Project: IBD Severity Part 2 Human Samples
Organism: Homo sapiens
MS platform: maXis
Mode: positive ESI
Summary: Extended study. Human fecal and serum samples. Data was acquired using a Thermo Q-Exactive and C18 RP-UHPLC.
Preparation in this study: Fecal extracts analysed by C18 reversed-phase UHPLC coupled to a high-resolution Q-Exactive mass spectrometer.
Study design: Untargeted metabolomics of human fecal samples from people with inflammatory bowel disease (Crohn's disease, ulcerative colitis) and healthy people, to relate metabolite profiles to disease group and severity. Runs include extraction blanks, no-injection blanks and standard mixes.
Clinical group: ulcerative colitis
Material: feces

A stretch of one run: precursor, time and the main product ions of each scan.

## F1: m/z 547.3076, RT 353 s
strong (>30%): 459.7651 492.3090 527.2863 527.7800 528.2897 536.2870 536.7848 545.2891 545.7918
medium (5-30%): 537.2875

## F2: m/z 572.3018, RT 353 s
strong (>30%): 570.2823
medium (5-30%): 292.1504 308.1436 438.2051 439.2160 464.1850 526.2935
weak (<5%): 360.1404 402.2007 528.3069

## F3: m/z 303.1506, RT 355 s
strong (>30%): 105.0682 274.1316 283.1384 284.2986 292.1388
medium (5-30%): 83.0832 88.0730 161.1328 187.1525 301.1435

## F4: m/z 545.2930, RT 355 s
strong (>30%): 355.2659 373.2736 526.3162 527.3196 545.2902
medium (5-30%): 337.2528 527.2778 536.2832 536.7823 543.3312

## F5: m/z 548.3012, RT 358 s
strong (>30%): 546.2814 548.2961
medium (5-30%): 437.2660 517.2393 528.2782 530.2852 531.2961 545.3465
weak (<5%): 512.2744 529.2726

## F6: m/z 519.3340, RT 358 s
strong (>30%): 431.2477 449.2559 467.2658 517.3521
medium (5-30%): 413.2368 432.2525 450.2616 468.2740 487.3711 519.3348

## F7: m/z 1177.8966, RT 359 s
strong (>30%): 357.2789 375.2890 785.5935 786.5972
medium (5-30%): 358.2822 376.2928 393.2997 767.5828 768.5859 787.5995

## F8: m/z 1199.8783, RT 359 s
strong (>30%): 415.2816 807.5754 808.5790
medium (5-30%): 416.2860 433.2927 809.5825
weak (<5%): 413.2660 417.2881 608.4189 608.9212

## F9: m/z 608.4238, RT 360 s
strong (>30%): 357.2782
medium (5-30%): 358.2812 403.2683 412.2734 421.2798 431.2428 449.2560 608.4190
weak (<5%): 412.7748 599.4157

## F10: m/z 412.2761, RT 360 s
strong (>30%): 357.2784
medium (5-30%): 135.1153 215.1779 221.1534 247.1693 339.2668 358.2821 395.2263
weak (<5%): 147.1165 175.1465

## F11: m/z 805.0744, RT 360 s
strong (>30%): 415.2818
medium (5-30%): 357.2790 413.2657 414.2695 416.2849 433.2929 608.4201 608.9218 609.4224
weak (<5%): 607.4109

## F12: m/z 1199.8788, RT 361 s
strong (>30%): 413.2662 415.2819 807.5755 808.5795
medium (5-30%): 414.2698 416.2852 433.2922 805.5580 806.5630 809.5815

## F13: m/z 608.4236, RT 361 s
strong (>30%): 357.2787 410.2577
medium (5-30%): 358.2816 402.2618 410.7587 411.2646 411.7686 412.2699 447.2432 608.4175

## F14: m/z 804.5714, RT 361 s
strong (>30%): 413.2663 415.2814
medium (5-30%): 357.2792 414.2694 416.2850 433.2923 607.4116 607.9141 608.4186 608.9210

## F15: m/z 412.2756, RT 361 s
strong (>30%): 357.2783
medium (5-30%): 135.1152 175.1475 215.1794 247.1681 275.2000 337.2517 355.2620 356.2643 358.2819

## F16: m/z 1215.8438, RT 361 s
strong (>30%): 821.5246 822.5284 823.5414 824.5433
medium (5-30%): 819.5107 820.5161 825.5399 827.5411 828.5479 829.5560

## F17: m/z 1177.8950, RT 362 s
strong (>30%): 357.2784 375.2891 785.5934 786.5969
medium (5-30%): 358.2813 376.2913 767.5820 783.5779 784.5797 787.5993

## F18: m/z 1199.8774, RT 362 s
strong (>30%): 413.2658 415.2812 807.5752 808.5779
medium (5-30%): 414.2698 416.2844 433.2940 805.5580 806.5640 809.5825

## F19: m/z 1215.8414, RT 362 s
strong (>30%): 821.5259 822.5273 823.5393 824.5462
medium (5-30%): 819.5090 820.5146 825.5367 827.5409 828.5426 829.5590

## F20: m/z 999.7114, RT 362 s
strong (>30%): 607.4120 607.9135 608.4186 608.9189
medium (5-30%): 579.2227 606.4058 606.9052 609.4232 805.0679 821.5159

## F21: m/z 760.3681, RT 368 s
strong (>30%): 724.3412 725.3421
medium (5-30%): 126.0299 353.2043 628.2167 632.9863 726.3471 741.3392 742.3528 760.3613

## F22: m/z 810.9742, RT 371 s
strong (>30%): 492.3104 493.3161 510.3225 528.3314
medium (5-30%): 494.3128 511.3235 529.3356 530.3378 547.3036 547.8058

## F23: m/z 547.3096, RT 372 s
strong (>30%): 492.3106 493.3150
medium (5-30%): 339.2674 510.3218 520.2902 520.7919 529.2969 529.7964 532.3028 538.2999

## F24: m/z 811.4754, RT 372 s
strong (>30%): 492.3112 493.3141 510.3213 528.3339
medium (5-30%): 339.2703 511.3264 529.3342 530.3381 547.3042 547.8149

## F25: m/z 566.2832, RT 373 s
strong (>30%): 563.2324 566.2798
medium (5-30%): 563.3546 564.2337
weak (<5%): 273.1498 492.3193 541.2735 557.2630 559.7948 563.3049

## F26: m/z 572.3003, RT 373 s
strong (>30%): 572.2947
medium (5-30%): 554.2870
weak (<5%): 166.0477 526.2849 528.3135 534.2576 536.2784 552.2731 555.3120 570.2800

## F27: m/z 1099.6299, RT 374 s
strong (>30%): 572.2972
medium (5-30%): 528.3308 573.2978 1095.6256 1099.6232
weak (<5%): 570.2805 574.3043 664.2350 1096.6129 1097.6217

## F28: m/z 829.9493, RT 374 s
strong (>30%): 566.2786 566.7828 567.2819
medium (5-30%): 302.3058 303.3079 565.2701 565.7696 567.7787 827.5320 829.9504

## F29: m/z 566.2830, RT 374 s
strong (>30%): 563.2277 566.2798
medium (5-30%): 564.2375
weak (<5%): 369.2556 465.3727 492.3150 520.2759 533.1279 540.3318 563.3412

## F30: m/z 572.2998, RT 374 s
strong (>30%): 572.2974
medium (5-30%): 135.1185 201.0514 528.3047 537.2802 554.3082 555.2950 570.2756
weak (<5%): 149.1305 287.1496

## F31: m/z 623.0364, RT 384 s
strong (>30%): 540.0065 623.0308
medium (5-30%): 393.9686 413.9752 415.9718 455.9873 475.9933 477.9889 541.0125 558.0159

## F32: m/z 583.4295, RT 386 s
strong (>30%): 311.1889 329.1997 347.2103
medium (5-30%): 293.1784 312.1910 330.2032 348.2130 583.4284
weak (<5%): 294.1787 331.2055

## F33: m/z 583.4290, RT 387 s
strong (>30%): 311.1891 329.1993 347.2090
medium (5-30%): 293.1805 312.1933 330.2020 348.2137 583.4263
weak (<5%): 331.2016 349.2164

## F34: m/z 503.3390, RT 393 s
strong (>30%): 339.1566 381.2055 407.1823
medium (5-30%): 238.1047 239.1025 320.1430 321.1399 338.1544 380.2002 382.2081

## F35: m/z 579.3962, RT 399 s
strong (>30%): 309.1757 327.1853 345.1949
medium (5-30%): 221.0801 257.1556 269.1516 346.1961 576.3942 579.3901
weak (<5%): 345.0847

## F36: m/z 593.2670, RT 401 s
strong (>30%): 301.1530 308.1256 593.2636
medium (5-30%): 180.1020 300.1399 302.1556 303.1674 309.1285 326.1373
weak (<5%): 466.2386

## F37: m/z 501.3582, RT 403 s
strong (>30%): 501.3562
medium (5-30%): 338.1545 380.2027 381.1958 395.2243 406.1761 413.2369 431.2523 432.2415 499.3783

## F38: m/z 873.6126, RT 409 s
strong (>30%): 415.2519 433.2632 451.2729 791.5518 792.5545 809.5621 810.5619 827.5674
medium (5-30%): 811.5601 828.5804

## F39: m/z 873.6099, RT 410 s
strong (>30%): 415.2500 451.2744 791.5515 809.5613 810.5673 827.5677
medium (5-30%): 433.2604 469.2810 792.5527 828.5710

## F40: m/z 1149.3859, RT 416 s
strong (>30%): 399.2868 772.5756 773.0773 773.5804 775.5852
medium (5-30%): 400.2906 587.4352 587.9362 774.0792 776.5882

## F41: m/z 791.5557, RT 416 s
strong (>30%): 415.2531 433.2626 451.2728 791.5506
medium (5-30%): 359.2944 416.2527 434.2667 452.2769 453.2783 755.5302

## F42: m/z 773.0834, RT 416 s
strong (>30%): 399.2867
medium (5-30%): 359.2940 400.2906 755.5284
weak (<5%): 341.2832 357.2788 360.2969 401.2931 557.4109 756.5345

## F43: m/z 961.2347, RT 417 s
strong (>30%): 359.2948 399.2876 587.4352 587.9376 772.5764 773.0782
medium (5-30%): 400.2896 736.5576 737.0577 773.5784

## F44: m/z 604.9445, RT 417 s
strong (>30%): 359.2941
medium (5-30%): 163.1461 195.1387 341.2835 357.2794 360.2977 397.2406 415.2526 433.2621 451.2700

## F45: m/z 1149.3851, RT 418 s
strong (>30%): 399.2862 772.5760 773.0776 773.5775 775.5837
medium (5-30%): 400.2906 587.4349 587.9368 774.0826 776.5867

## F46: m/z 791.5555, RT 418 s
strong (>30%): 433.2632 451.2722 791.5489
medium (5-30%): 359.2964 415.2513 416.2567 434.2659 452.2771 755.5281
weak (<5%): 360.2959

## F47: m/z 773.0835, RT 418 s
strong (>30%): 399.2861
medium (5-30%): 359.2935 400.2902 755.5265
weak (<5%): 357.2832 360.2986 394.3281 401.2915 557.4112 756.5300

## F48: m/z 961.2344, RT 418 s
strong (>30%): 359.2942 399.2876 587.4346 587.9363 764.0694 772.5745 773.0790 773.5838
medium (5-30%): 736.5524 737.0537

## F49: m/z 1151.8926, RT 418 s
strong (>30%): 399.2868 772.5764 773.0793 775.5847
medium (5-30%): 400.2908 587.4345 773.5784 774.0863 776.5895 777.5928

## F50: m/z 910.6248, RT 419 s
strong (>30%): 534.3191 535.3220
medium (5-30%): 522.3052 522.8061 531.3109 536.3276
weak (<5%): 494.3295 513.2968 523.3081 531.8124

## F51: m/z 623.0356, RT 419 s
strong (>30%): 540.0060 623.0320
medium (5-30%): 331.9510 393.9721 413.9779 415.9709 455.9864 475.9933 477.9893 558.0165

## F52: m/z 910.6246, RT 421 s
strong (>30%): 534.3188 535.3226
medium (5-30%): 522.3051 522.8066 523.3079 531.3121 536.3209
weak (<5%): 494.3264 523.8112 532.3116

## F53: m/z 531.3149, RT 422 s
strong (>30%): 494.3267 495.3313
medium (5-30%): 341.2842 512.3352 513.3029 513.3432 513.8033 516.3069 522.3035 529.3505

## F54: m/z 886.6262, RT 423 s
strong (>30%): 494.3262 512.3372
medium (5-30%): 341.2827 495.3304 496.3304 513.3400
weak (<5%): 323.2724 342.2844 510.3180 514.3433

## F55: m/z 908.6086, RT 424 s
strong (>30%): 534.3178 535.3228
medium (5-30%): 532.3026 533.3035
weak (<5%): 357.2791 375.2864 397.2627 522.8032 536.3257 552.3508

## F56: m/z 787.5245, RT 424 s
strong (>30%): 449.2566 787.5184
medium (5-30%): 413.2353 431.2492 450.2605
weak (<5%): 397.2685 414.2402 432.2504 600.3805 600.8772

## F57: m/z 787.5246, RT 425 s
strong (>30%): 449.2569 787.5183
medium (5-30%): 413.2373 431.2468 432.2519 450.2607
weak (<5%): 397.2769 414.2423 600.3755 600.8765

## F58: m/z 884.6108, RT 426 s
strong (>30%): 492.3134 494.3267 510.3224 511.3269
medium (5-30%): 493.3126 495.3280 512.3329 513.3403
weak (<5%): 477.2197 489.2111

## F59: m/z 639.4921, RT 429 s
strong (>30%): 339.2208 357.2312 375.2412
medium (5-30%): 321.2105 340.2238 358.2350 376.2451 639.4876
weak (<5%): 322.2119 359.2335

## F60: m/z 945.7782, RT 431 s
strong (>30%): 345.2373
medium (5-30%): 346.2418 639.4886 640.4908 641.4928 642.4933 643.4816
weak (<5%): 347.2415 644.4824 645.5023

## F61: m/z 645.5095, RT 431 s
strong (>30%): 345.2368 346.2715
medium (5-30%): 346.2416 347.2729
weak (<5%): 343.2106 345.1840 348.2701 359.2349 361.2234 643.4816

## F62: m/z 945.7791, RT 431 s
strong (>30%): 345.2376
medium (5-30%): 346.2406 639.4869 640.4907 641.4944 642.4985 643.4862
weak (<5%): 347.2466 644.4794 645.4963

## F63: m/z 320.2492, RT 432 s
strong (>30%): 81.0704 93.0697 95.0845 97.1004 109.1000 111.0771 121.1023 123.1152 149.1315 153.1263

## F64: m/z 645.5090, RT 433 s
strong (>30%): 345.2365
medium (5-30%): 343.2110 346.2393 346.2679 347.2813 361.2256
weak (<5%): 341.2224 347.2504 357.2331 363.2503

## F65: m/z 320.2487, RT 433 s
strong (>30%): 83.0876 109.1005 124.9894 163.1479 167.1423 215.0612 287.1621 303.1433

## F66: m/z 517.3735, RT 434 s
strong (>30%): 517.3690
medium (5-30%): 121.0964 176.9922 288.2713 339.2243 340.2225 515.4202

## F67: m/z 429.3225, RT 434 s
strong (>30%): 339.2198 429.3189
medium (5-30%): 95.0832 165.0849 198.0705 321.2096 322.2127 340.2238 357.2292 358.2379

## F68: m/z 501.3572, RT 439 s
strong (>30%): 501.3552
medium (5-30%): 133.0986 288.2726 415.2505 451.2696 499.3265
weak (<5%): 284.1250 423.1308

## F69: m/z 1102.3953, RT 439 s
strong (>30%): 644.0112
medium (5-30%): 481.3693 482.3703 645.0182 646.0274
weak (<5%): 952.8908

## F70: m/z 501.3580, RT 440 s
strong (>30%): 501.3532
medium (5-30%): 355.2176 373.2254 415.2554 499.3215
weak (<5%): 93.0694 168.0794 291.2928 342.2096 449.2503

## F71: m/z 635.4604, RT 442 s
strong (>30%): 337.2046 355.2150 373.2277 635.4565
medium (5-30%): 338.2086 356.2194 374.2275 633.3215
weak (<5%): 287.2375 355.1442

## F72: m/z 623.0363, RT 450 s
strong (>30%): 477.9909 540.0064 623.0308
medium (5-30%): 393.9703 413.9786 415.9748 455.9866 475.9945 541.0071 558.0162

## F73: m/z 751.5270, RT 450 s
strong (>30%): 751.5172
medium (5-30%): 587.3699 590.4114

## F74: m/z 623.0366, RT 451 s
strong (>30%): 540.0052 623.0314
medium (5-30%): 331.9511 393.9710 413.9745 415.9722 455.9893 475.9892 477.9887 558.0193

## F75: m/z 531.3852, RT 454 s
strong (>30%): 531.3842
medium (5-30%): 329.1982 443.2426
weak (<5%): 80.9463 121.0997 136.9214 251.1459

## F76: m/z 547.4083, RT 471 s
strong (>30%): 293.1772 311.1895 329.1995
medium (5-30%): 294.1837 312.1928 330.2010
weak (<5%): 97.0644 501.3299 502.3390 545.3693

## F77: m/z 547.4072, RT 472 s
strong (>30%): 293.1777 311.1890 329.1990
medium (5-30%): 292.2988 294.1844 312.1913 330.2032
weak (<5%): 501.3410 544.4432 545.3493

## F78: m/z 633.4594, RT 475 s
strong (>30%): 633.4532
medium (5-30%): 299.1965 317.1996 333.1729 455.3452 631.3736 631.4491
weak (<5%): 265.0197 344.2402 612.4068

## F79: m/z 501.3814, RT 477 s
strong (>30%): 501.3763
medium (5-30%): 359.3685
weak (<5%): 158.9638 358.2461

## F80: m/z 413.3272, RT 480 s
strong (>30%): 413.3243
medium (5-30%): 67.0556 136.0388 159.1144 211.1596 331.2170 343.2118

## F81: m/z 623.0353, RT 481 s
strong (>30%): 477.9896 540.0060 558.0158 623.0323
medium (5-30%): 393.9697 413.9779 415.9719 455.9864 475.9949 541.0084

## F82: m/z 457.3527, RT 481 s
strong (>30%): 457.3528
medium (5-30%): 133.1005 416.2560 455.3128

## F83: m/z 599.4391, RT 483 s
strong (>30%): 319.1953 337.2053
medium (5-30%): 320.2004 338.2078 339.2068 355.2168
weak (<5%): 321.1999 321.2710 325.2082 563.3700

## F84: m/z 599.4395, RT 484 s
strong (>30%): 319.1960 337.2046 338.2074
medium (5-30%): 320.1961 355.2233 356.2180
weak (<5%): 123.1201 181.0810 312.3352 341.2040

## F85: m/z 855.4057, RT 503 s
strong (>30%): 855.4041
medium (5-30%): 395.1806 440.2819 483.2184
weak (<5%): 216.9240

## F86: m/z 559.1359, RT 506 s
strong (>30%): 559.1319
medium (5-30%): 357.0701
weak (<5%): 217.1667 223.0619 225.0539 268.9953 301.0435 301.2079 302.0580 355.0670

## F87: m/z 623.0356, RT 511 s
strong (>30%): 477.9877 540.0078 558.0172 623.0329
medium (5-30%): 393.9692 413.9752 415.9731 455.9877 475.9919 541.0080

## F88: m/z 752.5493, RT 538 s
strong (>30%): 752.5453
medium (5-30%): 342.8357 431.2946 637.3700

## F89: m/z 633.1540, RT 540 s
strong (>30%): 633.1498
medium (5-30%): 357.0665
weak (<5%): 64.9747 184.8877 225.0515 265.0380 287.0004 355.0679 356.0664 373.1006

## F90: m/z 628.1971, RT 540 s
strong (>30%): 223.0632 285.0068 299.0609 355.0694 356.0692 357.0656 359.0294
medium (5-30%): 266.9990 341.0163 371.1014

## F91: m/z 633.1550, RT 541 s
strong (>30%): 633.1501
medium (5-30%): 357.0690
weak (<5%): 223.0630 225.0561 299.0604 301.0556 355.0734 356.0702 361.0249 630.4717

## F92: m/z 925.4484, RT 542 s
strong (>30%): 925.4434
weak (<5%): 197.0836 267.1312 465.2142 483.2276

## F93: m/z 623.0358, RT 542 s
strong (>30%): 540.0054 623.0301
medium (5-30%): 393.9711 413.9750 415.9722 455.9857 475.9912 477.9901 541.0081 558.0166

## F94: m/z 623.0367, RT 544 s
strong (>30%): 477.9903 540.0060 623.0315
medium (5-30%): 393.9695 413.9742 415.9723 455.9902 475.9960 541.0130 558.0159

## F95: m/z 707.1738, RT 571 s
strong (>30%): 707.1683
weak (<5%): 223.0625 225.0564 286.0058 299.0677 355.0706 356.0787 357.0701 371.0946 373.0979

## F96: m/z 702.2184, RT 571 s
strong (>30%): 223.0624 299.0612 355.0693 371.0997 429.0839
medium (5-30%): 285.0090 356.0715 359.0278 360.0279 431.0853

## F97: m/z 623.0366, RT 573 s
strong (>30%): 540.0051 623.0334
medium (5-30%): 393.9718 413.9776 415.9742 455.9890 475.9943 477.9872 541.0083 558.0150

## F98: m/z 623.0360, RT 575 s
strong (>30%): 540.0049 623.0305
medium (5-30%): 393.9706 413.9714 415.9720 455.9856 475.9936 477.9892 541.0084 558.0161

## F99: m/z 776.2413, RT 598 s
strong (>30%): 223.0604 355.0712 356.0723 359.0315 371.1016
medium (5-30%): 297.0833 299.0633 300.0616 357.0649 429.0900

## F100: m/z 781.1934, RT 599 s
strong (>30%): 781.1879
medium (5-30%): 355.0695 356.0681 357.0679
weak (<5%): 300.0668 359.0255 360.0296 371.1003 372.0996 430.0904
